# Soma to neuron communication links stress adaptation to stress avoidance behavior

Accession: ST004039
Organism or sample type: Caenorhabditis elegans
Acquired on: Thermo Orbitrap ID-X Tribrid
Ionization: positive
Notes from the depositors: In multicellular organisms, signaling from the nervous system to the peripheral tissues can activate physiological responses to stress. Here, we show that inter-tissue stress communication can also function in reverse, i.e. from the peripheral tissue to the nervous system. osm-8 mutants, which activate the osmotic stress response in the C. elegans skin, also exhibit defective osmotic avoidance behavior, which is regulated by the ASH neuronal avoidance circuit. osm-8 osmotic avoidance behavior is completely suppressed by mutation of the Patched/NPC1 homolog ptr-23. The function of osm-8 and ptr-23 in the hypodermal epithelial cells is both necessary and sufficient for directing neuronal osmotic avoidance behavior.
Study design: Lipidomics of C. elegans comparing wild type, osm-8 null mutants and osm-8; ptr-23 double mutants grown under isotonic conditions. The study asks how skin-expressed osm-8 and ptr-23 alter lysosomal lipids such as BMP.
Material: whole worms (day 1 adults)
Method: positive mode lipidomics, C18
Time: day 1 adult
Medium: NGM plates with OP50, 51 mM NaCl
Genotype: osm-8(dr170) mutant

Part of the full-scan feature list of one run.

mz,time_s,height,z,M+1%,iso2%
891.7406,1255,3.6e5,1,81,-
694.6705,1255,2.6e5,-,-,-
371.3154,1255,1.8e5,-,-,-
820.8112,1256,6.7e5,-,-,-
764.7489,1256,5.4e5,-,-,-
881.8357,1256,4.6e5,1,24,-
853.7220,1256,4.1e5,1,70,-
497.4240,1256,1.4e5,-,-,-
996.8948,1258,9.0e5,1,62,-
860.8399,1258,8.1e5,-,-,-
1008.8917,1258,4.8e5,1,89,-
527.4348,1258,2.5e5,-,-,-
865.7251,1259,8.2e5,1,76,-
778.7650,1259,4.1e5,-,-,-
452.3946,1259,3.3e5,-,-,-
575.5027,1259,2.4e5,-,-,-
1022.9083,1259,2.3e5,-,-,-
263.2692,1261,3.4e5,-,-,-
644.4944,1261,2.9e5,-,-,-
732.5468,1261,1.5e5,-,-,-
879.7410,1262,7.4e5,1,71,-
979.8508,1262,3.0e5,-,-,-
888.7541,1264,3.4e5,-,-,-
267.1590,1264,1.0e5,-,-,-
895.8511,1265,4.6e5,1,29,-
492.3532,1265,1.0e5,-,-,-
325.1767,1265,1.0e5,-,-,-
867.7409,1267,6.8e5,1,71,-
1010.9109,1267,5.5e5,1,94,-
702.5362,1267,3.0e5,-,-,-
1023.9126,1267,2.3e5,-,-,-
577.5189,1267,2.2e5,-,-,-
716.5514,1267,2.1e5,-,-,-
346.2224,1267,1.1e5,-,-,-
909.8668,1268,5.0e5,-,-,-
969.8669,1268,5.0e5,-,-,-
600.4682,1268,4.2e5,-,-,-
1024.9268,1268,3.2e5,1,75,-
295.1903,1268,1.2e5,-,-,-
893.7560,1270,7.7e5,1,74,-
870.7902,1270,1.8e5,-,-,-
408.3684,1270,1.4e5,-,-,-
1022.9316,1271,1.6e5,-,-,-
703.5397,1271,1.2e5,-,-,-
907.7713,1273,8.3e5,1,51,-
896.8057,1273,3.8e5,1,56,-
557.4454,1273,1.6e5,-,-,-
570.4576,1274,6.3e5,-,-,-
840.7917,1274,3.3e5,-,-,-
385.3465,1274,2.7e5,-,-,-
884.8051,1274,2.6e5,-,-,-
415.2116,1274,1.3e5,-,-,-
520.4362,1274,9.3e4,-,-,-
910.8217,1276,4.8e5,1,92,-
512.4157,1276,4.4e5,-,-,-
1026.9410,1276,4.4e5,1,49,-
424.3632,1276,2.7e5,-,-,-
483.4085,1276,2.5e5,-,-,-
885.8104,1276,2.4e5,-,-,-
688.5205,1276,2.3e5,-,-,-
659.5135,1276,1.9e5,-,-,-
541.4505,1276,1.8e5,-,-,-
846.7904,1276,1.6e5,-,-,-
439.3822,1276,1.5e5,-,-,-
444.2956,1276,1.3e5,-,-,-
394.2796,1276,1.2e5,-,-,-
362.2173,1276,9.3e4,-,-,-
895.7720,1278,8.8e5,1,62,21
526.4314,1278,7.7e5,-,-,-
966.8474,1278,6.7e5,1,74,-
968.8638,1278,6.4e5,-,-,-
923.8823,1278,4.1e5,1,30,-
628.4995,1278,2.8e5,1,64,-
937.8937,1278,2.7e5,-,-,-
834.7902,1278,2.6e5,1,64,-
290.1598,1278,1.2e5,-,-,-
502.3373,1278,1.1e5,-,-,-
860.8063,1279,6.3e5,1,67,-
460.3633,1279,4.2e5,-,-,-
909.7872,1279,4.0e5,-,-,-
980.8594,1279,4.0e5,1,66,-
506.4204,1279,1.3e5,-,-,-
504.3533,1279,1.2e5,-,-,-
377.3261,1279,9.6e4,-,-,-
908.8516,1281,8.9e5,-,-,-
886.8221,1281,8.4e5,1,62,-
872.8065,1281,7.6e5,1,60,-
921.7872,1281,5.6e5,1,71,26
916.8923,1281,4.7e5,-,-,-
916.7719,1281,3.9e5,1,58,-
480.3959,1281,3.6e5,-,-,-
916.7835,1281,2.8e5,-,-,-
847.7939,1281,2.6e5,-,-,-
746.5625,1281,1.6e5,1,66,-
315.2312,1281,1.5e5,-,-,-
472.4358,1281,1.3e5,-,-,-
601.4717,1281,1.3e5,-,-,-
419.3157,1281,1.1e5,-,-,-
430.3162,1281,1.1e5,-,-,-
458.4204,1281,1.0e5,-,-,-
